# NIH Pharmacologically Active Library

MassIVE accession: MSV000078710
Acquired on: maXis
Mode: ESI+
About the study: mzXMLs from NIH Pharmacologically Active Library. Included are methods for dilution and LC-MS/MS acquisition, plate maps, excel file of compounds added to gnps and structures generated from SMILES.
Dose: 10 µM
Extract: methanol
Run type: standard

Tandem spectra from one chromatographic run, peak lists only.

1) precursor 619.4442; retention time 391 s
Very strong: [619.439]
Medium: [216.980 240.956 242.958 411.149 437.225 537.397 577.330 578.350 579.333]
Weak: [168.936 233.014 234.997 275.068 404.187 488.340 539.408 576.425]

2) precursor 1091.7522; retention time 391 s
Very strong: [577.332 579.328]
Strong: [409.145 578.334]
Medium: [165.049 168.036 240.958 240.999 241.964 242.960 381.292 408.210 411.144 413.135 573.256 578.798 580.058 580.335]

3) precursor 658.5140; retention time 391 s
Very strong: [216.981 223.950 231.949 234.995 335.009 403.189 483.392]
Strong: [133.086 144.958 170.977 198.971 201.943 202.001 340.250 392.824 404.173 442.136 600.019]

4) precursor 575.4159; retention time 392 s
Very strong: [575.410]
Medium: [240.957 393.201]
Weak: [197.766 222.950 227.950 238.088 312.188 318.202 346.783 354.280 385.177 387.807 393.341 411.140 424.221 435.125 543.312]

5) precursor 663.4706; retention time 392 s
Very strong: [171.978 224.985 264.814 272.116 327.086 333.852 348.824 383.153 385.175 403.168 406.239 454.963 469.111 492.776 532.947 564.196 620.379 660.386]

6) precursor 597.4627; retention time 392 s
Very strong: [216.984 537.392]
Strong: [102.888 133.093 144.958 145.966 198.969 218.038 234.996 238.162 369.191 385.170 386.173 403.173 405.180 418.053 510.265 595.385]

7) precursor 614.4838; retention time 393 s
Very strong: [133.083 160.930 234.990 240.956 386.194 403.177 404.188 537.402]
Strong: [71.989 89.064 107.991 177.114 180.948 216.991 275.194 331.086 385.173 409.136]

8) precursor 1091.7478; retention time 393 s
Very strong: [577.332 579.329]
Strong: [409.143 411.139 578.335]
Medium: [129.993 168.938 240.959 242.953 344.212 402.289 410.146 412.155 464.231 510.909 547.938 577.408 580.334]

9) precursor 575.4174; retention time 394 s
Very strong: [575.409]
Weak: [151.038 161.023 170.941 219.012 240.960 247.206 252.886 284.010 287.171 293.023 393.201 411.147 457.190 478.046 514.902 532.404 544.003]

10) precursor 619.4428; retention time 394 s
Very strong: [240.954 242.952 411.126 577.317 579.329]
Strong: [165.935 168.943 180.948 214.937 217.982 263.152 267.965 364.775 385.172 410.147 411.163 537.391 577.354]

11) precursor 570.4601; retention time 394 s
Very strong: [133.086 171.126 177.114 186.892 215.121 251.145 327.197 386.174 567.349 568.254 568.358]
Strong: [227.944 296.786 311.748 394.222 450.241 478.381 527.182]

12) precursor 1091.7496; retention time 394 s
Very strong: [577.332]
Strong: [242.955 409.145 578.341 579.334]
Medium: [168.932 187.210 188.902 240.832 240.959 410.147 411.145 537.396 575.260 575.405 580.339 581.332 583.380]

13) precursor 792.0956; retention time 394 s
Very strong: [234.998 366.196 385.172 450.796 534.379 534.879 535.391 535.877]
Strong: [142.852 219.177 225.158 243.173 331.216 396.030 403.179 450.289 537.399 731.382]

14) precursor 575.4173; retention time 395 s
Very strong: [240.950]
Strong: [143.009 164.970 170.943 186.941 194.949 216.990 223.956 231.065 241.965 242.958 325.820 377.018 385.173 409.135 410.151 434.021 566.117]

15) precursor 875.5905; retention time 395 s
Very strong: [361.178 537.392]
Strong: [362.181 538.396]
Medium: [118.149 158.959 159.826 189.125 190.132 205.926 211.107 354.992 365.130 404.191 539.390 540.397 616.367 672.294]

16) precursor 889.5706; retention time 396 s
Very strong: [537.391 538.399]
Medium: [147.043 229.069 265.835 294.889 329.867 371.159 375.192 376.268 376.313 378.337 386.178 386.381 389.651 421.172 539.387 574.325]

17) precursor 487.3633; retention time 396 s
Very strong: [487.361]
Weak: [108.018 113.065 185.927 190.954 243.030 261.138 305.159 369.814 393.875 408.465 410.269 415.814 425.949 433.147 468.275 478.774 478.948]

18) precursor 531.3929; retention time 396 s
Very strong: [531.386]
Medium: [76.983 105.000 115.021 143.015 216.980 217.995 234.991 253.007 330.193 359.885 385.172 388.183 395.009 403.190 422.154 522.391 529.296]

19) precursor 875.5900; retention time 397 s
Very strong: [537.390 538.399]
Strong: [100.919 361.175 539.400]
Medium: [189.135 253.891 258.725 268.888 359.257 361.228 362.183 385.185 403.152 403.216 538.254 544.687 567.055]

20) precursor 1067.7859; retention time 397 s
Very strong: [553.372]
Strong: [286.933 288.912 314.199 445.739 467.221 537.393 552.046 554.223]
Medium: [128.002 158.137 517.421 539.411 550.794 551.298 555.207 556.404 617.661]

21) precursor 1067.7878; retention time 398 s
Very strong: [553.387]
Strong: [313.185 537.402 551.416 554.365 555.377]
Medium: [121.101 128.954 264.196 277.179 312.163 348.873 401.826 501.438 525.092 538.212 551.111 556.367]

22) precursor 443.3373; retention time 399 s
Very strong: [443.333]
Medium: [113.960 119.083 180.941 184.114 186.126 195.050 223.081 231.165 247.970 257.082 295.119 330.696 333.176 333.688 441.321]
Weak: [329.138 357.401]

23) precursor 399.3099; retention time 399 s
Very strong: [399.307]
Medium: [97.063 106.068 185.074 217.105 231.068 235.171 262.736 263.155 263.970 281.206 303.188 314.161 325.748 340.360 365.262 365.902 396.966]

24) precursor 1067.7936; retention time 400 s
Very strong: [553.371]
Strong: [313.178 537.391 554.373 555.368]
Medium: [143.014 216.929 263.194 315.188 397.795 426.907 435.881 481.146 500.681 537.548 538.396 551.399 737.524]

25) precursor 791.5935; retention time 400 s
Very strong: [534.389]
Strong: [234.993 366.197 366.704 385.176 403.161 450.293 450.788 452.289 534.895 535.380]
Medium: [174.078 295.228 535.371 535.893 537.382 538.386 661.379]

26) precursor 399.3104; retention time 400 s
Very strong: [399.306]
Medium: [146.997 149.102 160.870 195.169 211.129 217.104 226.945 251.048 273.885 276.156 281.861 283.259 284.181 351.081 371.044 391.477 394.096]

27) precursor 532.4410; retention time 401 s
Very strong: [104.998 143.017 161.026 216.982 403.182]
Strong: [73.980 162.967 218.980 234.992 235.995 250.185 253.006 255.009 276.196 335.753 385.174 445.306 491.159]

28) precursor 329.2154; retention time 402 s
Very strong: [162.932 182.939 190.968]
Strong: [48.949 110.973 116.936 118.929 148.943 163.002 179.039 180.937 181.050 218.983 220.982 224.973 301.845 319.873 327.227]

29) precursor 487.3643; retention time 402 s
Very strong: [147.116 155.069 177.106 198.851 230.914 356.168 366.172 393.942 411.871 433.193 484.750 485.246 485.342]
Strong: [293.930 296.228 311.127 481.758]
Medium: [478.387]

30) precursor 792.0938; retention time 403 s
Very strong: [450.289 534.395]
Strong: [198.980 216.988 366.196 367.182 404.200 450.795 534.884 535.054 535.373 537.393 538.404]
Medium: [208.023 218.977 282.102 403.190 536.376]

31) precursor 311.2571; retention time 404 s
Very strong: [113.975 167.091 201.007 201.939]
Strong: [110.974 130.980 146.096 173.032 184.003 184.111 184.984 194.930 201.996 203.007 233.139 237.024 242.125 285.145]

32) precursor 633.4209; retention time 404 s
Very strong: [633.421]
Strong: [171.939 175.982 179.106 226.960 258.965 563.374 582.026]
Medium: [203.932 217.088 219.995 221.008 275.158 378.206 547.259 589.444 613.414 617.433]

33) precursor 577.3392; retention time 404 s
Very strong: [240.958 242.958]
Strong: [143.026 168.954 170.933 180.927 188.947 222.948 225.081 264.022 411.135 462.706 537.428 539.858 575.275 575.373 575.427 577.339]

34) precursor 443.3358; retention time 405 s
Very strong: [443.333]
Medium: [75.934 118.037 135.115 143.000 202.970 214.931 249.163 265.128 268.177 275.102 327.309 327.940 329.108 354.884 375.285 411.289 441.308]

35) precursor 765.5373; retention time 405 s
Very strong: [765.532]
Medium: [202.967 218.992 240.956 249.163 250.180 251.187 263.120 456.706 470.906 522.245 537.386 538.364 538.402 560.741 626.676 664.776 762.466]

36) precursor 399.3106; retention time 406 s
Very strong: [399.307]
Medium: [124.120 152.065 152.957 159.110 161.137 163.073 170.819 180.943 188.091 236.892 251.114 263.110 283.249 313.163 326.208 361.207 397.255]

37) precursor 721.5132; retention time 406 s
Very strong: [721.507]
Medium: [177.111 181.822 226.945 308.097 331.125 439.203 469.120 525.305 535.961 536.316 537.404]
Weak: [155.081 288.753 528.417 658.663 659.476 713.975]

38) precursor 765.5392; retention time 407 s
Very strong: [765.536]
Strong: [249.155 250.176 251.083 273.052 313.036 537.395]
Medium: [179.060 200.071 245.095 306.172 321.173 333.187 368.094 385.174 580.322 703.494 707.639]

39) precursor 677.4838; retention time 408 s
Very strong: [677.480]
Medium: [461.790 537.393 545.579]
Weak: [212.940 218.974 232.999 234.945 285.814 401.140 448.946 449.212 481.261 483.953 599.347 645.636 674.082 675.473]

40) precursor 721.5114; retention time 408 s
Very strong: [231.964 240.962 252.953 312.195 416.813 432.203 494.824 520.768 526.301 537.385 550.896 608.911 628.531 675.410 700.488]
Strong: [227.926 263.934 575.260]

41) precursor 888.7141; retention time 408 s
Very strong: [374.300 375.305]
Strong: [537.386 538.391]
Medium: [186.160 227.055 327.172 366.046 367.254 374.179 374.356 376.311 379.232 385.175 586.422 600.371 605.317 849.034]

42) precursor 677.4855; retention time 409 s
Very strong: [677.476]
Medium: [144.963 213.940 329.105 537.390 539.402]
Weak: [129.991 136.830 143.024 151.004 303.049 356.348 406.235 420.752 499.047 538.368 546.383 573.138]

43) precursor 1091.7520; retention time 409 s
Very strong: [577.333 579.330]
Strong: [240.959 242.957 409.145 411.145 578.337 580.339]
Medium: [156.946 410.153 412.161 467.285 531.326 537.394 577.477 578.473]
Weak: [205.852 412.132]

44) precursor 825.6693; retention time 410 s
Very strong: [311.252 537.393 538.387]
Strong: [143.016 172.062 245.017 313.177 367.306 385.323 407.206 426.212 431.198 537.441 539.400 540.406 553.351 575.265 685.300]

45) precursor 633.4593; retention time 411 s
Very strong: [124.085 141.059 152.099 189.067 216.988 267.011 274.043 319.221 356.047 385.165 424.865 437.228 458.127 466.132 530.015 537.392 584.717 599.888]

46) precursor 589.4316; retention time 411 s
Very strong: [589.426]
Medium: [393.214 545.374]
Weak: [126.101 139.109 151.912 314.164 324.270 335.111 373.902 417.227 420.070 483.514 487.316 499.910 541.481 585.574 587.256]

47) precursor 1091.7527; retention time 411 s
Very strong: [577.330]
Strong: [409.144 578.335 579.326]
Medium: [52.007 141.898 147.991 206.793 222.943 240.951 241.961 242.954 253.070 411.142 412.142 538.087 580.335 581.348]

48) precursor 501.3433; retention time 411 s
Very strong: [501.338]
Medium: [124.093 132.011 191.117 197.128 254.119 273.246 292.090 315.304 327.028 333.128 364.365 368.212 384.147 389.309 481.451 485.196 499.369]

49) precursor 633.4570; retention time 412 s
Very strong: [118.082 128.979 181.047 202.990 204.003 208.997 220.098 220.978 222.998 228.193 277.955 395.705 404.175 437.245 464.141 537.401 568.321 630.863]

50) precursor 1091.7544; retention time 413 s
Very strong: [577.329]
Strong: [240.956 409.142 578.335 579.329]
Medium: [130.070 241.947 242.960 293.326 410.147 411.146 412.147 580.333 581.323]
Weak: [575.303 576.966 588.390 591.383]

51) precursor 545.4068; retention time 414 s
Very strong: [545.400]
Medium: [134.940 162.938 180.950 329.106 331.100 418.265]
Weak: [133.084 163.073 165.003 218.972 220.987 223.007 238.137 247.026 283.025 287.142 349.181]

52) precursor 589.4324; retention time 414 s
Very strong: [117.091 135.004 139.064 154.017 157.118 234.992 274.821 306.168 383.246 390.048 430.748 470.021 472.744 473.519 487.352 545.342 550.411 587.073]

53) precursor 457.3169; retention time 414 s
Very strong: [457.313]
Strong: [234.125 260.714 272.793 310.152 333.794 410.075]
Medium: [130.946 157.103 162.165 176.979 245.095 257.143 351.312 381.273 393.057 397.894 404.156]

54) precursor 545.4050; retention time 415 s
Very strong: [545.403]
Medium: [68.093 120.978 137.940 150.107 202.961 216.984 220.986 330.106 331.101 405.162 513.179 536.781 543.412]
Weak: [180.939 188.982 218.997 261.045]

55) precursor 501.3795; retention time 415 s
Very strong: [501.374]
Medium: [495.993]
Weak: [152.824 161.185 189.168 215.182 249.178 258.747 276.867 305.155 315.110 359.775 365.030 373.148 427.816 473.692 481.565 488.367]

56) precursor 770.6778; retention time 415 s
Very strong: [143.016]
Strong: [115.019 144.024 150.974 179.045 232.095 256.260 313.279 329.215 466.227 537.394]
Medium: [53.051 139.111 175.122 192.078 219.169 301.222 497.310]

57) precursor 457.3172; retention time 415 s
Very strong: [109.100]
Strong: [92.053 147.084 157.862 169.925 201.004 236.785 239.038 261.132 286.245 350.328 411.297 435.200 449.309 454.386 455.753]
Medium: [161.125 455.057]

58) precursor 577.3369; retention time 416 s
Very strong: [240.957 577.333]
Strong: [118.086 167.142 186.950 203.001 212.154 242.963 244.952 310.134 337.184 337.663 409.146 410.156 412.157 523.333 575.415 575.475]

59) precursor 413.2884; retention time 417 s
Very strong: [105.076 107.089 179.079 186.090 216.969 217.112 226.989 244.205 277.159 278.160 318.763 324.329 377.339 386.428 399.376 411.236]
Strong: [335.399 409.962]

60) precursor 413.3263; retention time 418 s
Very strong: [413.323]
Medium: [101.069 129.891 179.015 189.020 190.037 217.098 239.115 240.169 242.230 264.918 301.813 305.201 324.331 351.155 367.292 374.256 393.381]
